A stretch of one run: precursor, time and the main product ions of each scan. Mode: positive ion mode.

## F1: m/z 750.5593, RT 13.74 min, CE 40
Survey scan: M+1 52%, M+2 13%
mz_array = [88.112];
intensity_array = [999];

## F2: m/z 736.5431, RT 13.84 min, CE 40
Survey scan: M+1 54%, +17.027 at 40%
mz_array = [57.071,74.097,88.113,102.128,184.073,327.079,383.137,439.201,495.261,607.395];
intensity_array = [48,999,47,30,63,41,23,42,28,32];

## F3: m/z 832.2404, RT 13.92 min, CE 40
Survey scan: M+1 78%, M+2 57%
mz_array = [60.045,73.047,75.027,86.097,91.058,114.073,125.000,149.045,167.055,184.073,221.084,225.042,227.022,239.094,266.998,268.977,281.050,283.030,285.009,295.101,299.061,324.986,341.017,344.976,355.069,359.027,373.080,385.271,400.983,402.962,415.035,418.995,429.087,489.052,503.105,651.641];
intensity_array = [37,747,34,60,774,28,51,308,267,215,239,262,76,273,112,141,173,117,292,45,614,33,38,167,999,153,55,33,28,51,114,68,129,31,55,39];

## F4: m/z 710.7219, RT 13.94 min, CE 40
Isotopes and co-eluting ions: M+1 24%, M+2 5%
mz_array = [57.071,59.999,60.082,78.908,82.110,88.112,102.128,154.167,166.832,199.074,199.940,234.846,327.078,328.080,440.203,441.205,493.516,497.267,504.571,505.059,553.336,609.388,665.456];
intensity_array = [490,347,321,328,290,999,904,350,325,466,290,312,422,530,621,419,286,350,343,317,424,445,493];

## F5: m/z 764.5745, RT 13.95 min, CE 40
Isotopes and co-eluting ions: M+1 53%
mz_array = [60.082,102.128];
intensity_array = [80,999];

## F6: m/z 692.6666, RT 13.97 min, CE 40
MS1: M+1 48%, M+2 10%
mz_array = [59.061,102.128];
intensity_array = [999,26];

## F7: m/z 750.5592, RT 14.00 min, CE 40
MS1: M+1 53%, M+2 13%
mz_array = [88.113];
intensity_array = [999];

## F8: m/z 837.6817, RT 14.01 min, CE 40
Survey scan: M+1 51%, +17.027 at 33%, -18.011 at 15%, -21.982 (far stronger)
mz_array = [60.082,67.055,69.071,71.074,79.055,81.070,83.086,86.097,88.113,91.055,95.086,97.101,109.102,125.000,146.982,184.073,185.077,264.269,392.389,654.615,778.606,837.678];
intensity_array = [21,40,36,192,48,38,31,759,25,22,30,21,24,44,359,177,36,32,57,429,999,601];

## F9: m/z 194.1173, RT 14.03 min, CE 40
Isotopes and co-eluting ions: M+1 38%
mz_array = [58.066,107.049,124.076,133.065,134.096,135.044,144.001,148.111,149.060,152.071,176.107,194.117];
intensity_array = [169,125,42,35,50,692,37,83,49,78,83,999];

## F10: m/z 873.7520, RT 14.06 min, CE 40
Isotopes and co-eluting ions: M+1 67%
mz_array = [71.074,86.097,98.985,125.000,184.073,815.686];
intensity_array = [25,244,38,196,999,27];

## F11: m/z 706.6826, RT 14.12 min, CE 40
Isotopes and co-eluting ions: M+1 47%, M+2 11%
mz_array = [59.061];
intensity_array = [999];

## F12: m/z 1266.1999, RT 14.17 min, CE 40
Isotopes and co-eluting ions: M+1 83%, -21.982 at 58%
mz_array = [644.595];
intensity_array = [999];

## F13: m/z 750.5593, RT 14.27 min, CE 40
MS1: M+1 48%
mz_array = [88.113,102.128,262.253];
intensity_array = [999,40,26];

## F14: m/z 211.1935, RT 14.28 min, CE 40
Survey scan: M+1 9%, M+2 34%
mz_array = [88.113,107.086,151.111];
intensity_array = [999,20,42];

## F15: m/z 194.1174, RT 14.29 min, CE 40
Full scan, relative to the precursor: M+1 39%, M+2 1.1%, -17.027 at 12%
mz_array = [58.066,72.047,107.049,133.065,134.096,135.044,148.112,149.060,152.070,176.107,194.117];
intensity_array = [181,48,105,62,73,743,92,77,72,142,999];

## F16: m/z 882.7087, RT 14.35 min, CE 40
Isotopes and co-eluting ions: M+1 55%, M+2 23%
mz_array = [67.055,81.070,86.097,88.112,102.128,164.805,167.033,184.073,231.160,401.702,703.180];
intensity_array = [509,361,343,999,440,321,324,846,285,365,346];

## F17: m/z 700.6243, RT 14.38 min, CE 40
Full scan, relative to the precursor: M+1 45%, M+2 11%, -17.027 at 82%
mz_array = [57.016,57.071,87.093,88.112,102.128,131.086,137.042,234.980,347.994];
intensity_array = [510,736,511,999,993,602,460,531,527];

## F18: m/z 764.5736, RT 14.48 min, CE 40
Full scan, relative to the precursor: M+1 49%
mz_array = [60.082,88.113,102.128];
intensity_array = [92,26,999];

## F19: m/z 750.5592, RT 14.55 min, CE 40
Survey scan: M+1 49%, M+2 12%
mz_array = [88.113];
intensity_array = [999];

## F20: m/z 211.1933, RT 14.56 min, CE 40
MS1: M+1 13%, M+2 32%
mz_array = [88.113,151.111];
intensity_array = [999,39];

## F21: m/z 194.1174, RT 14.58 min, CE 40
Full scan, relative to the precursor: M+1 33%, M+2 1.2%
mz_array = [50.980,55.951,58.066,91.054,107.049,124.076,133.065,134.096,135.044,139.940,143.812,148.112,149.060,152.071,176.107,194.117];
intensity_array = [39,38,174,46,92,89,79,73,729,39,40,122,70,125,153,999];

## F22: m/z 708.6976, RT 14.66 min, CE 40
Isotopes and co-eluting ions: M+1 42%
mz_array = [59.061];
intensity_array = [999];

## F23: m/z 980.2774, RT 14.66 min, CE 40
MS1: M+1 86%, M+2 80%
mz_array = [73.047,87.872,88.113,91.058,99.865,149.045,167.055,217.792,221.084,225.042,227.021,234.074,239.094,266.999,268.977,281.051,283.029,285.009,299.061,324.984,342.997,344.976,355.069,359.028,415.033,429.085,503.105,551.697,599.381,689.931,842.937];
intensity_array = [827,79,339,991,67,519,445,72,326,570,131,66,391,141,110,305,236,259,999,140,117,207,574,565,178,546,243,79,81,74,98];

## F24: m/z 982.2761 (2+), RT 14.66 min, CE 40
mz_array = [146.890,149.045,167.055,167.137,221.084,225.043,227.019,239.095,240.095,281.051,282.280,285.009,299.061,300.065,301.059,326.970,344.975,346.973,355.071,356.072,357.068,359.028,360.028,361.026,429.090,430.087,431.088,503.110,504.109,505.106,603.543,623.195,1284.136,1454.164];
intensity_array = [108,556,340,114,352,662,158,532,189,265,518,241,999,265,315,104,182,133,326,226,270,449,143,194,346,268,386,218,212,200,197,115,131,138];

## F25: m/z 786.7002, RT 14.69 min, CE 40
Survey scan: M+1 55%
mz_array = [86.097,88.113,125.000,184.073];
intensity_array = [44,999,32,173];

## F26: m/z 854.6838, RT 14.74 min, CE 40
mz_array = [60.082,88.113,184.073];
intensity_array = [999,26,48];

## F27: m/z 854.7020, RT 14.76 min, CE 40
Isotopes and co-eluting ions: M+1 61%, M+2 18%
mz_array = [60.082];
intensity_array = [999];

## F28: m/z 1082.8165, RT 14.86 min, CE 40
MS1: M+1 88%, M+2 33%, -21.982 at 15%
mz_array = [84.570,96.588,101.774,115.640,138.590,138.622,184.073];
intensity_array = [430,999,402,461,364,338,708];

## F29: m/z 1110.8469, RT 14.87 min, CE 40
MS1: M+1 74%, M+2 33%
mz_array = [88.113];
intensity_array = [999];

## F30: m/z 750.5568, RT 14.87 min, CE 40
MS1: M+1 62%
mz_array = [88.113];
intensity_array = [999];

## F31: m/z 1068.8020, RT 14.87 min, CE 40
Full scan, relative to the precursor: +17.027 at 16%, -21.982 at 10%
mz_array = [88.112,102.128,184.073,498.554,539.107,943.060,1049.729];
intensity_array = [488,867,999,365,367,409,387];

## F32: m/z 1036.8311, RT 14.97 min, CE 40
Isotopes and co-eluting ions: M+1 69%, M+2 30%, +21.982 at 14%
mz_array = [88.113];
intensity_array = [999];

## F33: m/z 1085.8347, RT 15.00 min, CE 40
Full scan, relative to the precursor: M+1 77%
mz_array = [75.943,110.942,417.786,552.633];
intensity_array = [601,747,999,985];

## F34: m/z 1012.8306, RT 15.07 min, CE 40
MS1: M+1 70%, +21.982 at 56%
mz_array = [88.113];
intensity_array = [999];

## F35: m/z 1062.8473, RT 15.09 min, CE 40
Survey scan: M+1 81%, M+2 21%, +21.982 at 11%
mz_array = [88.113];
intensity_array = [999];

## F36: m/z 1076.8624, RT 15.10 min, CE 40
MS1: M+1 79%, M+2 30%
mz_array = [85.102,102.128];
intensity_array = [176,999];

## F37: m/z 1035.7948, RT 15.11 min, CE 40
mz_array = [81.070,84.081,88.112,102.092,146.002,173.132,184.073,493.796,540.816,628.531];
intensity_array = [314,490,999,362,256,518,346,291,272,300];

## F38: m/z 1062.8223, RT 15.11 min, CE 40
mz_array = [88.113];
intensity_array = [999];

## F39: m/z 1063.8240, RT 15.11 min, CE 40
mz_array = [88.113,89.116];
intensity_array = [999,79];

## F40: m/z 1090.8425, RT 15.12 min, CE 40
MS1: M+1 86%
mz_array = [88.113,89.116,99.081,113.840,116.107,116.144,127.835,129.090,144.066,144.078,237.855,741.769];
intensity_array = [999,115,50,23,860,27,23,22,25,23,22,26];

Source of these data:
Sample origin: Mus musculus
Instrument: Thermo Q Exactive Plus Orbitrap
Sample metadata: method: positive ion mode, reversed phase C18; genotype: Fgf21 floxed control (wild type); time: 3 days post-surgery; material: heart; treatment: sham surgery (control); sample source: Heart
Data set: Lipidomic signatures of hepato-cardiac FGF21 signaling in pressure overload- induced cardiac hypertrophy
